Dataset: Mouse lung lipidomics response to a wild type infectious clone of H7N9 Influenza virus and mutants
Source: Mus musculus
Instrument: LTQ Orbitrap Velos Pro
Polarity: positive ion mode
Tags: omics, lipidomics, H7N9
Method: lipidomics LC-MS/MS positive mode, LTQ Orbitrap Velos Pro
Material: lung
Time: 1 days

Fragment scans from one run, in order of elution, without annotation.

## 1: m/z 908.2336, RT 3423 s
mz <- c(149.044, 223.062, 225.041, 266.995, 281.050, 285.008, 299.060, 341.016, 344.975, 355.068, 359.027, 371.098, 429.085, 768.908)
intensity <- c(12, 13, 10, 6, 17, 37, 28, 23, 4, 100, 41, 4, 6, 3)

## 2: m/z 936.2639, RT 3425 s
mz <- c(281.092, 311.356, 341.035, 355.162, 371.199, 429.206, 445.210, 490.448, 503.610, 519.279, 790.423, 796.708, 876.687, 877.679, 900.761, 904.345, 917.850, 918.790)
intensity <- c(30, 20, 24, 47, 22, 33, 50, 12, 15, 18, 21, 13, 36, 36, 16, 14, 100, 38)

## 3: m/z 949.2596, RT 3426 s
mz <- c(511.332, 512.464, 563.675, 664.465, 669.378, 689.770, 730.751, 747.990, 843.594, 861.860, 867.789, 875.140, 886.093, 886.802, 889.847, 930.943, 931.910, 933.036)
intensity <- c(17, 16, 20, 21, 17, 36, 20, 35, 15, 15, 16, 25, 19, 25, 31, 33, 100, 45)

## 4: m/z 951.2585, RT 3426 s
mz <- c(325.089, 374.427, 415.249, 499.359, 545.274, 603.473, 619.608, 657.794, 701.949, 848.205, 866.859, 891.738, 897.120, 906.753, 921.411, 923.879, 933.008, 933.835)
intensity <- c(35, 30, 24, 31, 37, 26, 28, 48, 28, 23, 34, 72, 38, 25, 23, 34, 99, 100)

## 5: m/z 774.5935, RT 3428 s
mz <- c(184.066, 390.395, 414.347, 481.374, 633.649, 651.716, 731.622)
intensity <- c(99, 6, 5, 3, 33, 9, 100)

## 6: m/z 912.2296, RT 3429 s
mz <- c(223.061, 281.051, 282.053, 283.018, 285.007, 286.008, 287.004, 299.061, 301.057, 341.015, 343.015, 355.068, 356.069, 357.065, 358.068, 359.033, 360.027, 361.026)
intensity <- c(32, 22, 19, 19, 45, 23, 40, 42, 54, 30, 30, 94, 62, 100, 48, 34, 18, 38)

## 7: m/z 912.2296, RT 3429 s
mz <- c(281.076, 283.072, 340.987, 343.019, 355.128, 357.219, 371.115, 372.152, 373.133, 374.031, 431.170, 432.150, 445.152, 446.295, 447.169, 448.145, 449.194, 521.251)
intensity <- c(70, 69, 47, 45, 41, 82, 63, 62, 100, 44, 73, 37, 44, 47, 100, 58, 51, 43)

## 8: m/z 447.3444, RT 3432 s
mz <- c(85.093, 99.088, 141.094, 148.980, 289.085, 307.154)
intensity <- c(18, 15, 69, 6, 100, 33)

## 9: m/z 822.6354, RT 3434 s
mz <- c(184.024, 681.627, 740.650, 762.628, 763.605, 822.643)
intensity <- c(55, 100, 4, 3, 10, 12)

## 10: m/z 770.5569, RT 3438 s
mz <- c(184.038, 628.683, 629.616, 710.597, 711.589, 726.595, 727.568)
intensity <- c(14, 9, 100, 9, 14, 17, 9)

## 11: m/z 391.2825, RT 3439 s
mz <- c(71.097, 113.074, 148.957, 166.972, 261.126, 279.110, 292.366, 294.297, 373.305)
intensity <- c(9, 29, 93, 21, 17, 100, 11, 9, 9)

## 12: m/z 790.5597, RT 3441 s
mz <- c(183.966, 385.237, 406.269, 605.582, 606.371, 610.603, 649.540, 747.555, 772.707)
intensity <- c(10, 7, 20, 100, 4, 4, 18, 16, 6)

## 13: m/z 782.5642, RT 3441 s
mz <- c(124.999, 146.981, 184.072, 577.516, 598.550, 599.555, 722.541, 723.551)
intensity <- c(3, 41, 100, 11, 27, 73, 7, 21)

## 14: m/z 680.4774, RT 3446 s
mz <- c(184.029, 535.620, 539.607, 557.573, 575.452, 583.585, 599.661, 603.933, 608.198, 616.962, 617.673, 620.559, 623.486, 624.497, 634.674, 635.671, 662.509, 663.505)
intensity <- c(5, 11, 6, 13, 5, 5, 8, 7, 10, 5, 25, 5, 7, 28, 11, 31, 100, 37)

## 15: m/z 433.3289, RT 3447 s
mz <- c(99.093, 127.086, 141.076, 149.034, 211.079, 274.125, 275.152, 289.137, 293.175, 307.204, 318.964, 320.927, 322.932, 323.933, 388.377, 414.330, 415.492, 416.353)
intensity <- c(15, 54, 65, 19, 8, 8, 100, 96, 35, 27, 6, 39, 30, 4, 4, 4, 18, 4)

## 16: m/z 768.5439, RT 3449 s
mz <- c(627.637, 708.638, 709.633, 725.600)
intensity <- c(100, 5, 41, 35)

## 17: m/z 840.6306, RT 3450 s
mz <- c(184.015, 184.977, 655.578, 780.792, 781.642, 782.646, 840.626)
intensity <- c(100, 19, 9, 4, 5, 4, 16)

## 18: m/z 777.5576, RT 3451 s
mz <- c(183.966, 237.017, 237.987, 239.013, 385.269, 386.253, 391.426, 392.299, 393.262, 414.274, 635.546, 636.587, 652.616, 653.689, 654.643, 733.549, 734.565, 759.599)
intensity <- c(15, 11, 7, 5, 28, 42, 5, 97, 71, 5, 16, 13, 12, 15, 6, 100, 78, 34)

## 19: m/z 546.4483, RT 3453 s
mz <- c(416.298, 446.546, 447.412, 458.652, 465.240, 483.412, 486.391, 487.343, 488.526, 489.588, 490.485, 500.406, 501.391, 504.562, 527.626, 528.477, 529.373, 530.070)
intensity <- c(6, 6, 100, 4, 8, 14, 4, 9, 6, 4, 11, 8, 16, 4, 8, 64, 80, 5)

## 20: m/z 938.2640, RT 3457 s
mz <- c(281.183, 282.118, 283.148, 341.136, 428.988, 431.311, 447.169, 548.548, 678.751, 756.812, 843.822, 844.994, 878.702, 893.604, 895.539, 903.053, 920.041, 920.773)
intensity <- c(46, 41, 43, 28, 28, 46, 36, 34, 43, 44, 35, 27, 100, 55, 31, 31, 77, 45)

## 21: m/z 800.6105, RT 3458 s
mz <- c(184.020, 414.365, 657.623, 658.640, 659.629, 677.699, 740.629, 741.611, 742.711, 756.615, 757.608, 781.898, 782.861)
intensity <- c(81, 6, 3, 5, 30, 10, 6, 5, 4, 9, 100, 4, 8)

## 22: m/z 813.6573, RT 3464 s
mz <- c(184.018, 185.017, 185.989, 629.609, 771.669, 795.821, 796.747, 813.651)
intensity <- c(100, 25, 10, 21, 4, 6, 11, 3)

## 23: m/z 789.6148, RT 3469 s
mz <- c(184.030, 185.023, 745.572, 746.591)
intensity <- c(100, 11, 5, 6)

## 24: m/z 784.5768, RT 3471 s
mz <- c(184.036, 309.285, 601.609, 643.666, 723.642, 724.677, 725.596, 726.282)
intensity <- c(9, 20, 15, 7, 3, 27, 100, 4)

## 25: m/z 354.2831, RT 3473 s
mz <- c(103.088, 175.041, 337.266)
intensity <- c(100, 71, 31)

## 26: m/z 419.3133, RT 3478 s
mz <- c(113.125, 127.057, 141.147, 148.940, 261.123, 275.103, 289.203, 293.247, 363.307, 401.314, 402.266)
intensity <- c(6, 51, 4, 12, 9, 100, 6, 29, 5, 12, 5)

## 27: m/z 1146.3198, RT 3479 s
mz <- c(266.946, 281.021, 282.112, 341.077, 355.072, 356.037, 371.133, 372.092, 429.040, 430.130, 445.174, 446.192, 503.102, 504.235, 577.044, 1096.433, 1111.362, 1112.376)
intensity <- c(4, 7, 4, 12, 27, 14, 8, 3, 25, 21, 4, 3, 12, 8, 4, 4, 16, 100)

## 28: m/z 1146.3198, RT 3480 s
mz <- c(267.039, 281.055, 341.081, 355.092, 371.114, 429.116, 445.160, 503.248, 576.984, 1095.248, 1109.907, 1111.206)
intensity <- c(4, 14, 15, 33, 8, 46, 9, 21, 5, 5, 7, 100)

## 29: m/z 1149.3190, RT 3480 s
mz <- c(280.991, 283.028, 341.006, 355.060, 356.089, 357.121, 371.154, 372.134, 429.110, 430.113, 431.191, 432.117, 504.145, 1098.283, 1111.897, 1112.909, 1113.724, 1114.424)
intensity <- c(4, 8, 4, 17, 10, 5, 5, 8, 23, 16, 13, 5, 9, 11, 4, 10, 20, 100)

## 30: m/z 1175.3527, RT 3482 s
mz <- c(267.996, 281.050, 283.023, 341.016, 343.065, 355.091, 356.099, 371.042, 372.114, 415.394, 429.159, 430.072, 431.080, 445.213, 503.145, 504.060, 505.178, 1113.473)
intensity <- c(17, 20, 16, 56, 26, 96, 31, 20, 23, 18, 100, 71, 56, 27, 39, 16, 19, 81)

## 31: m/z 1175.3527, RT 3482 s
mz <- c(266.946, 281.081, 282.055, 295.187, 325.047, 341.039, 355.135, 356.102, 371.338, 372.139, 429.163, 430.083, 445.248, 446.195, 503.221, 504.221, 520.190, 1112.431)
intensity <- c(8, 33, 13, 7, 10, 43, 100, 70, 20, 10, 95, 49, 25, 23, 29, 27, 20, 67)

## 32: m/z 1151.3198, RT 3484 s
mz <- c(281.051, 283.049, 342.985, 344.062, 355.002, 356.041, 357.029, 358.090, 429.083, 430.076, 431.098, 432.156, 433.195, 505.178, 506.092, 580.087, 1115.598, 1116.307)
intensity <- c(5, 4, 5, 5, 13, 8, 9, 10, 5, 12, 14, 8, 8, 5, 5, 7, 15, 100)

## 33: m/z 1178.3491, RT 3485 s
mz <- c(281.104, 341.057, 342.096, 342.994, 355.035, 356.151, 357.002, 371.116, 372.119, 429.190, 430.184, 431.182, 432.241, 446.077, 447.237, 503.659, 506.122, 1115.367)
intensity <- c(18, 23, 23, 19, 33, 25, 32, 19, 32, 34, 24, 93, 22, 28, 25, 29, 53, 100)

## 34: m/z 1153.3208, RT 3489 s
mz <- c(96.130, 101.024, 128.140, 172.061, 289.682, 401.351, 509.288, 1007.450, 1067.711)
intensity <- c(71, 57, 100, 71, 69, 77, 90, 60, 61)

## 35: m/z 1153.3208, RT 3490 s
mz <- c(1118.383)
intensity <- c(100)

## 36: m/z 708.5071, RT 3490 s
mz <- c(184.072, 439.201, 495.263, 551.326, 607.388, 663.450)
intensity <- c(11, 6, 83, 100, 51, 8)

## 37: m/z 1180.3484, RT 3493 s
mz <- c(327.073, 343.146, 355.273, 356.175, 357.141, 429.142, 430.223, 431.168, 432.133, 433.210, 448.289, 506.237, 507.291, 579.318, 784.866, 949.871, 1116.703, 1117.507)
intensity <- c(27, 28, 29, 26, 100, 41, 21, 100, 67, 25, 25, 30, 37, 20, 21, 26, 45, 88)

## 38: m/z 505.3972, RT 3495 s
mz <- c(221.159, 223.130, 280.953, 282.103, 283.000, 343.038, 389.417, 403.366, 417.140, 445.339, 447.303, 455.455, 459.442, 460.324, 469.531, 477.477, 487.438, 488.403)
intensity <- c(8, 8, 40, 22, 55, 13, 7, 6, 35, 23, 20, 8, 12, 30, 12, 7, 100, 19)

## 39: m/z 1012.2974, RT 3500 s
mz <- c(281.040, 341.102, 355.097, 365.118, 371.123, 429.044, 445.107, 503.097, 637.690, 681.352, 725.052, 740.852, 947.391, 956.728, 962.637, 963.360, 977.302, 995.185)
intensity <- c(33, 23, 54, 6, 19, 100, 13, 74, 7, 7, 10, 7, 9, 16, 17, 86, 34, 9)

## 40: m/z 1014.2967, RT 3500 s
mz <- c(281.065, 281.876, 341.396, 355.134, 356.137, 357.173, 429.177, 430.228, 431.175, 445.163, 503.140, 504.142, 505.212, 832.646, 964.081, 965.307, 979.585, 996.413)
intensity <- c(23, 12, 14, 49, 15, 19, 33, 22, 35, 14, 63, 18, 15, 11, 21, 100, 65, 16)

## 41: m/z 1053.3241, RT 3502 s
mz <- c(406.326, 419.318, 555.507, 668.766, 728.370, 762.604, 771.009, 824.661, 935.801, 954.862, 993.958, 995.842, 996.708, 1018.277, 1019.828, 1026.213, 1035.067, 1035.904)
intensity <- c(26, 24, 27, 24, 33, 24, 27, 44, 24, 25, 33, 37, 33, 32, 29, 30, 100, 50)

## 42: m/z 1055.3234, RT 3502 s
mz <- c(355.181, 413.149, 433.311, 462.358, 480.409, 487.278, 505.353, 606.527, 666.827, 667.450, 712.517, 755.862, 785.713, 824.729, 827.655, 967.749, 1036.996, 1037.925)
intensity <- c(28, 17, 100, 20, 15, 24, 21, 16, 18, 29, 26, 15, 23, 16, 24, 18, 45, 63)

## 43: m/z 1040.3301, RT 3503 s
mz <- c(281.012, 341.107, 342.062, 355.151, 356.130, 371.115, 429.142, 430.199, 445.219, 446.111, 503.214, 504.158, 519.246, 962.021, 964.428, 978.329, 983.410, 1024.230)
intensity <- c(39, 12, 13, 49, 32, 29, 100, 54, 22, 16, 45, 75, 10, 10, 25, 33, 11, 19)

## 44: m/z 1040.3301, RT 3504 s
mz <- c(266.964, 281.019, 325.056, 341.067, 355.103, 371.243, 415.126, 429.109, 445.130, 503.240, 519.301, 577.275, 725.315, 741.283, 946.820, 962.468, 963.345, 977.340)
intensity <- c(10, 44, 8, 22, 50, 19, 4, 100, 21, 88, 8, 4, 5, 4, 4, 8, 31, 21)

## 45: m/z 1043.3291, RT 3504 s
mz <- c(267.080, 281.309, 342.054, 343.294, 355.124, 356.118, 371.119, 429.117, 430.212, 431.211, 432.183, 445.172, 503.158, 504.190, 505.187, 506.232, 654.339, 966.451)
intensity <- c(32, 77, 33, 36, 54, 56, 42, 76, 96, 58, 70, 40, 76, 95, 90, 100, 32, 75)

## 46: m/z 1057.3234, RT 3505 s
mz <- c(278.900, 322.664, 433.332, 434.304, 446.215, 600.865, 612.213, 645.546, 824.825, 835.295, 845.804, 851.780, 982.928, 993.733, 997.744, 1024.139, 1038.983, 1040.040)
intensity <- c(15, 16, 79, 56, 21, 15, 17, 26, 16, 23, 18, 17, 18, 22, 21, 17, 89, 100)

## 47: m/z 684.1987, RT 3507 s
mz <- c(149.044, 167.055, 221.083, 223.063, 225.042, 239.094, 266.998, 281.050, 285.009, 295.102, 299.061, 341.017, 355.069, 359.027, 400.983, 418.994, 429.087, 475.002)
intensity <- c(28, 7, 36, 6, 30, 17, 3, 12, 22, 3, 17, 62, 58, 100, 12, 7, 35, 6)

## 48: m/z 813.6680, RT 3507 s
mz <- c(183.986, 184.989, 628.571, 629.588, 752.762, 753.574, 754.590, 794.801, 795.721)
intensity <- c(100, 16, 5, 6, 5, 37, 16, 10, 13)

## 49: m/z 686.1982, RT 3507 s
mz <- c(149.044, 221.083, 223.079, 225.042, 239.094, 299.060, 341.016, 342.017, 343.014, 355.068, 356.069, 357.066, 359.027, 360.027, 361.024, 429.087, 430.087, 431.085)
intensity <- c(40, 55, 17, 38, 24, 16, 48, 30, 51, 70, 38, 74, 77, 45, 89, 46, 42, 100)

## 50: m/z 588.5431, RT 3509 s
mz <- c(262.185, 280.261, 285.247, 286.223, 287.192, 311.193, 313.259, 314.223, 315.314, 525.311, 530.369, 543.354, 552.690, 553.531, 558.598, 570.614, 571.533)
intensity <- c(49, 3, 9, 10, 8, 3, 13, 15, 20, 9, 3, 4, 3, 48, 11, 100, 42)

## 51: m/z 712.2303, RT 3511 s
mz <- c(266.314, 294.353, 355.265, 429.154, 439.444, 551.623, 577.360, 578.606, 587.807, 588.666, 592.938, 613.621, 650.984, 653.553, 666.699, 669.764, 693.646, 694.984)
intensity <- c(100, 14, 11, 61, 14, 20, 11, 17, 15, 11, 12, 14, 11, 12, 42, 11, 19, 22)

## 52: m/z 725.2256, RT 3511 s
mz <- c(95.085, 120.966, 127.903, 146.981, 164.008, 279.266, 362.270, 441.235, 542.487, 561.524, 579.532, 600.565, 601.510, 605.541, 627.523, 666.479, 681.481, 682.481)
intensity <- c(7, 13, 4, 100, 23, 7, 5, 7, 5, 7, 24, 16, 24, 6, 6, 5, 7, 5)

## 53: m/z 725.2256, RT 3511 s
mz <- c(361.280, 362.273, 364.230, 365.253, 386.413, 578.520, 579.675, 600.728, 601.599, 624.495, 627.653, 666.557, 679.624, 680.623, 681.580, 682.508, 706.603, 707.612)
intensity <- c(9, 5, 33, 21, 4, 6, 10, 19, 100, 8, 17, 14, 4, 13, 40, 20, 6, 13)

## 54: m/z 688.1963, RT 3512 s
mz <- c(149.044, 151.041, 221.083, 223.079, 225.042, 227.038, 342.016, 343.014, 344.014, 356.069, 357.066, 358.066, 359.030, 360.027, 361.024, 362.024, 363.022, 431.085)
intensity <- c(43, 23, 33, 31, 22, 24, 23, 62, 22, 22, 61, 24, 32, 36, 100, 38, 46, 25)

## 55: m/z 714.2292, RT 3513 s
mz <- c(266.292, 283.300, 304.295, 309.178, 325.032, 355.177, 429.053, 431.229, 442.521, 447.333, 457.406, 615.617, 616.450, 655.407, 679.442, 695.828, 696.814, 697.694)
intensity <- c(38, 100, 15, 89, 22, 16, 13, 19, 18, 22, 12, 18, 23, 14, 16, 46, 50, 50)

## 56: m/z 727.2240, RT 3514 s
mz <- c(364.303, 365.234, 453.432, 551.586, 580.460, 585.581, 586.780, 602.567, 603.633, 607.595, 629.653, 667.658, 668.778, 682.692, 683.586, 684.626, 708.744, 709.650)
intensity <- c(33, 47, 14, 11, 18, 12, 18, 100, 67, 13, 70, 17, 18, 12, 98, 59, 11, 26)

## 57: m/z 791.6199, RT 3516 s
mz <- c(124.999, 184.072, 185.076, 186.077)
intensity <- c(3, 100, 30, 21)

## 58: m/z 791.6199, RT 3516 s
mz <- c(184.014, 184.978, 185.980, 650.553, 732.620, 747.577, 748.643)
intensity <- c(100, 40, 20, 10, 4, 7, 11)

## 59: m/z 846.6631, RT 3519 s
mz <- c(183.961, 547.521, 562.318, 564.392, 640.450, 661.659, 684.748, 705.630, 723.561, 783.731, 786.622, 787.591, 788.715, 801.893, 803.692, 828.084, 828.799, 829.934)
intensity <- c(33, 12, 12, 9, 8, 93, 17, 100, 19, 13, 24, 42, 21, 24, 68, 8, 51, 11)

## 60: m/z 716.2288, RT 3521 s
mz <- c(184.024, 309.233, 310.260, 339.386, 353.355, 364.326, 378.276, 385.197, 392.279, 575.617, 609.325, 627.927, 653.631, 656.347, 669.454, 697.740, 698.678, 699.653)
intensity <- c(21, 5, 5, 19, 20, 29, 100, 5, 8, 46, 16, 5, 8, 8, 6, 18, 45, 10)
